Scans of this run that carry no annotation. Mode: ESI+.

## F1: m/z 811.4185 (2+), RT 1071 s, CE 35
m/z  intensidade
736.624  100.0
680.108  51.5
737.473  19.0
1164.542  15.5
722.690  13.6
666.134  12.8
788.577  12.4
1165.581  10.8
681.003  9.6
787.892  9.1
1065.504  7.5
793.176  6.6
1221.594  6.5
801.785  6.3
794.127  4.7
1066.500  4.7
728.073  4.7
1222.605  4.6
994.463  3.9
1166.540  3.5
666.960  2.9
723.555  2.6

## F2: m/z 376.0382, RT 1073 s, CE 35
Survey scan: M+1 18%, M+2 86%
m/z  intensidade
307.975  100.0

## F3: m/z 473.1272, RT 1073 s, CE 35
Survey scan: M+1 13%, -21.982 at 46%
m/z  intensidade
321.131  100.0
455.099  65.6
437.241  56.4
351.243  45.7
427.094  37.2
337.175  29.8
303.078  21.9
340.239  16.4
338.375  14.5
311.163  14.0
355.008  13.3
464.281  11.0
392.018  9.8
175.014  9.1
445.159  8.7
305.799  7.6
384.274  7.3
399.719  7.1
356.125  7.1
295.064  6.8
405.056  6.8
352.118  6.6

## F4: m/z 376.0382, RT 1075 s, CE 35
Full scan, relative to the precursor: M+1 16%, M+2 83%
m/z  intensidade
307.957  100.0

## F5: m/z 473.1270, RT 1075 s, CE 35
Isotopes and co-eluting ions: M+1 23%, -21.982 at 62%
m/z  intensidade
321.193  100.0
437.225  71.4
455.034  71.4
351.194  52.2
427.196  48.8
311.108  47.0
337.147  29.8
303.257  26.0
201.202  18.6
159.180  14.5
405.059  14.2
412.056  13.8
432.061  13.7
445.199  11.5
293.223  10.7
429.313  10.0
391.143  10.0
443.112  9.5
314.712  9.5
413.246  9.1
411.366  8.9
291.285  8.5

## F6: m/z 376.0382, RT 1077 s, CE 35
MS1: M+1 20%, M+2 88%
m/z  intensidade
307.970  100.0

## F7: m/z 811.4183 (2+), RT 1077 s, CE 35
m/z  intensidade
736.639  100.0
680.124  54.1
737.418  20.4
788.184  18.8
722.662  14.6
666.155  13.7
1164.551  13.6
1165.546  12.3
680.995  9.9
1065.484  6.9
793.203  6.8
801.792  6.7
788.980  6.7
1221.573  6.3
794.091  6.1
727.952  5.4
1222.597  4.8
1066.520  4.7
1166.595  4.2
994.471  3.6
723.466  3.0
308.184  2.8

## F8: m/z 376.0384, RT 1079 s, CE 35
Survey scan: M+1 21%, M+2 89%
m/z  intensidade
307.965  100.0

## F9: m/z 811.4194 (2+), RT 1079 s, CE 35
m/z  intensidade
736.654  100.0
680.085  47.3
788.136  17.1
737.510  14.2
1164.544  13.6
722.698  12.6
1165.620  11.3
680.979  10.1
666.562  8.8
1065.484  6.6
665.825  5.8
1221.578  5.7
793.468  5.5
801.770  5.2
788.974  4.8
1066.477  4.7
727.700  4.5
1222.600  4.4
994.428  3.7
794.098  3.6
723.538  2.9
1166.625  2.9

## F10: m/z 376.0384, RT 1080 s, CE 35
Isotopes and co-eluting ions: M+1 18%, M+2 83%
m/z  intensidade
307.992  100.0

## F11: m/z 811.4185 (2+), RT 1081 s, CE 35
m/z  intensidade
736.670  100.0
680.109  51.0
788.169  17.7
737.503  14.6
1164.534  14.3
666.171  13.9
1165.578  12.8
722.687  11.7
681.021  10.0
1065.477  7.0
793.211  6.7
1221.568  6.2
802.074  5.0
788.995  4.9
1222.594  4.6
1066.533  4.6
793.880  4.6
727.772  4.1
723.464  3.9
1166.561  3.7
994.435  3.6
728.620  2.6

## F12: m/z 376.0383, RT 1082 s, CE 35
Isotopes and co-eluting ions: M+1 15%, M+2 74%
m/z  intensidade
307.968  100.0

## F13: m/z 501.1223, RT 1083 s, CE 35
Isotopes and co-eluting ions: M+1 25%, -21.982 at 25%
m/z  intensidade
339.089  100.0
473.121  15.7
483.142  7.6
321.159  7.1
455.173  5.5
441.204  3.1

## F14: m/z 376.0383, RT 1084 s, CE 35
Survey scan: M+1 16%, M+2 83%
m/z  intensidade
307.978  100.0

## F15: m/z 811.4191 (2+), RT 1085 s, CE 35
m/z  intensidade
736.670  100.0
680.546  37.0
679.832  20.7
737.523  19.2
788.200  17.5
666.177  15.1
1164.551  15.0
1165.577  12.7
723.131  10.3
793.294  7.7
1065.497  6.5
801.785  6.2
722.392  6.1
794.073  5.9
1222.625  5.4
1221.567  5.2
1066.493  4.9
1166.571  4.0
727.777  4.0
789.129  4.0
994.424  3.3
667.028  2.6

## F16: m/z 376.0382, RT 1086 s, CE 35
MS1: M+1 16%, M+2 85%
m/z  intensidade
307.978  100.0

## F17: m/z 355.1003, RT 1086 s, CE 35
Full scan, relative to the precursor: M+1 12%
m/z  intensidade
324.116  100.0
193.042  68.2
325.212  58.6
185.053  39.2
323.094  19.3
192.155  14.0
295.148  7.9
294.120  3.8
160.982  3.4
337.075  3.0
340.050  2.5

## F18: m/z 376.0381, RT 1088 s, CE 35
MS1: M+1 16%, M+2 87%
m/z  intensidade
307.972  100.0

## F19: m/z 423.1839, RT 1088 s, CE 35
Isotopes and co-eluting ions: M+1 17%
m/z  intensidade
261.145  100.0
262.234  7.1

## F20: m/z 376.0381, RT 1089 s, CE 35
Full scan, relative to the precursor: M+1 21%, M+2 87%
m/z  intensidade
307.956  100.0

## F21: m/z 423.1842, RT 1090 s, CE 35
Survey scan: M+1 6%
m/z  intensidade
261.139  100.0
262.175  6.0

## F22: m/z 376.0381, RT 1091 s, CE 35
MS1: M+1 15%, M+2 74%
m/z  intensidade
307.988  100.0

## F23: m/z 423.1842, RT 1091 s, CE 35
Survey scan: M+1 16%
m/z  intensidade
261.164  100.0
262.242  5.4

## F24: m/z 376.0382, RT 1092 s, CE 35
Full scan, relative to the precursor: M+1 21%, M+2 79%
m/z  intensidade
307.994  100.0

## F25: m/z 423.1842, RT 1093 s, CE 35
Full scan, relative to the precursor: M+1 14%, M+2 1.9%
m/z  intensidade
261.151  100.0
262.147  5.3

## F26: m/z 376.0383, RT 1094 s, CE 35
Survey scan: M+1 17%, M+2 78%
m/z  intensidade
307.952  100.0

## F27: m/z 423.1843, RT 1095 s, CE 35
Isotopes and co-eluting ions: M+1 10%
m/z  intensidade
261.150  100.0
262.171  5.9

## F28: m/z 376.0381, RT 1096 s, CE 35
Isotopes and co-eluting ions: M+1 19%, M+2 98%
m/z  intensidade
307.978  100.0

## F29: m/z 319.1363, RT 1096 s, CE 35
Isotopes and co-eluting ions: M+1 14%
m/z  intensidade
157.095  100.0
185.168  4.7
300.952  4.5

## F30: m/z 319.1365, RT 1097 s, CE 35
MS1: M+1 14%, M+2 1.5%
m/z  intensidade
157.077  100.0
185.020  6.0

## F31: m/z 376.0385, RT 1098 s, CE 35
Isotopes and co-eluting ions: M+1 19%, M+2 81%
m/z  intensidade
307.980  100.0

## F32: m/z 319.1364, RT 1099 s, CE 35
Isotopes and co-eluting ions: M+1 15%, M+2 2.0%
m/z  intensidade
157.086  100.0
185.127  7.1

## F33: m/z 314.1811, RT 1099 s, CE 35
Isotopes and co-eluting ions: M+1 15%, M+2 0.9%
m/z  intensidade
135.072  100.0
296.746  21.6
296.079  3.8

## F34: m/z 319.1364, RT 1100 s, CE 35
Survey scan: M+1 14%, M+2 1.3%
m/z  intensidade
157.180  100.0
185.018  5.7

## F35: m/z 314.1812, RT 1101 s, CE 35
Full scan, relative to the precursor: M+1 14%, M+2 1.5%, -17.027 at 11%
m/z  intensidade
135.067  100.0
296.792  20.1
295.911  5.2

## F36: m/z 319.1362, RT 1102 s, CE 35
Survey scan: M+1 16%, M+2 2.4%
m/z  intensidade
157.109  100.0
185.125  4.5

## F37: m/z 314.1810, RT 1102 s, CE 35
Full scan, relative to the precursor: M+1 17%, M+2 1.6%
m/z  intensidade
135.093  100.0
296.754  21.9
117.060  2.0

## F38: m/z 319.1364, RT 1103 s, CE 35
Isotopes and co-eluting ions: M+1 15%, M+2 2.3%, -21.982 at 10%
m/z  intensidade
157.097  100.0
185.165  4.9

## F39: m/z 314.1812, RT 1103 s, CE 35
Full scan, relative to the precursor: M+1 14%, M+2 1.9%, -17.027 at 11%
m/z  intensidade
135.156  100.0
296.688  21.1
295.911  4.2
117.162  2.1

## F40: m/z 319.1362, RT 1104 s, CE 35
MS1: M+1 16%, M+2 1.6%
m/z  intensidade
157.093  100.0
185.056  6.6

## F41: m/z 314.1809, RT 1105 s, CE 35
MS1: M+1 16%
m/z  intensidade
135.066  100.0
296.692  22.0
296.019  3.0

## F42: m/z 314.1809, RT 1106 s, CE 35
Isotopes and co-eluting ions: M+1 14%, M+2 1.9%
m/z  intensidade
135.080  100.0
296.709  22.6
295.739  3.4

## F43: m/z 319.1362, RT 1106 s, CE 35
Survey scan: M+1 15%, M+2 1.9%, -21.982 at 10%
m/z  intensidade
157.054  100.0
185.086  5.4

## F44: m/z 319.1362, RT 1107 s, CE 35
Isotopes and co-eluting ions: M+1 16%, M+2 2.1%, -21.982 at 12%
m/z  intensidade
157.110  100.0
185.179  8.5

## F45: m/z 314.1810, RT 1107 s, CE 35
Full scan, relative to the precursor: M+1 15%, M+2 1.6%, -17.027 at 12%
m/z  intensidade
135.051  100.0
296.759  24.6
295.769  2.7

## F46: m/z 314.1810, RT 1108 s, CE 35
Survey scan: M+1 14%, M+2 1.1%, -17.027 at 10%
m/z  intensidade
135.070  100.0
296.766  21.7
295.792  3.4

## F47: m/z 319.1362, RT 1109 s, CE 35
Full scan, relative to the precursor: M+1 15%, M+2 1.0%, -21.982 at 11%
m/z  intensidade
157.150  100.0
185.137  4.3

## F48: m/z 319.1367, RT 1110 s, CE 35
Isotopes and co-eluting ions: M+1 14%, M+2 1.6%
m/z  intensidade
157.144  100.0
185.050  4.7

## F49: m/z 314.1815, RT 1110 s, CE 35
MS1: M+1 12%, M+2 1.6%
m/z  intensidade
135.072  100.0
296.729  24.8

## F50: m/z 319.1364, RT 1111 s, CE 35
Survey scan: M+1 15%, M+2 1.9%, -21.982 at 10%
m/z  intensidade
157.079  100.0
185.029  7.1

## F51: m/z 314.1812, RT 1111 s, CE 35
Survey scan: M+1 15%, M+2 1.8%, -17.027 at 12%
m/z  intensidade
135.095  100.0
296.649  24.0

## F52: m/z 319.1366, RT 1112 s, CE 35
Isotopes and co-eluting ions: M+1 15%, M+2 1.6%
m/z  intensidade
157.166  100.0
185.147  4.3

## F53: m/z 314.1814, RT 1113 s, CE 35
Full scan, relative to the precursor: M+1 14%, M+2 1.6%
m/z  intensidade
135.089  100.0
296.770  22.8

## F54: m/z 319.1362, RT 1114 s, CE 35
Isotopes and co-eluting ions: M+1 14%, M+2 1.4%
m/z  intensidade
157.121  100.0
185.134  5.9

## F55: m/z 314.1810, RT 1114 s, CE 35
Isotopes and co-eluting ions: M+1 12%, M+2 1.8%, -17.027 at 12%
m/z  intensidade
135.080  100.0
296.735  20.0
295.939  5.3

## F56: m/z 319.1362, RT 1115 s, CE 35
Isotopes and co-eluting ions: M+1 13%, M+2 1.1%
m/z  intensidade
157.162  100.0
185.049  6.9

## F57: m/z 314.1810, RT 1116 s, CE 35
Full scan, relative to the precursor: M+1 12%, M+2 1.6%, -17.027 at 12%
m/z  intensidade
135.098  100.0
296.704  19.6
295.823  4.0

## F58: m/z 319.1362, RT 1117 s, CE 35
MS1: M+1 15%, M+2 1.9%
m/z  intensidade
157.065  100.0
185.067  6.8
301.166  2.5

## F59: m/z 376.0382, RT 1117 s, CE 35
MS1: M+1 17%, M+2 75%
m/z  intensidade
307.996  100.0

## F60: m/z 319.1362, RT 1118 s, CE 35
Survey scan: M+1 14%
m/z  intensidade
157.070  100.0
185.052  5.9

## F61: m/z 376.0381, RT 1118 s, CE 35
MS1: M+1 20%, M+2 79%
m/z  intensidade
307.977  100.0

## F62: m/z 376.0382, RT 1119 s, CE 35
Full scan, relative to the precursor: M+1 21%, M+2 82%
m/z  intensidade
307.962  100.0

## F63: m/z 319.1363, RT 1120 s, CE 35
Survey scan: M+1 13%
m/z  intensidade
157.090  100.0
301.087  5.4
185.162  5.0
199.158  2.5
273.002  2.2

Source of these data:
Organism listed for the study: Eucalyptus camaldulensis
Acquired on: LTQ-FT (Thermo Fisher Scientific)
Run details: isolate: KDRI2022_SE32_EC0001; tissue: leaf; organism: Eucalyptus camaldulensis
Data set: Eucalyptus camaldulensis leaf metabolite analysis
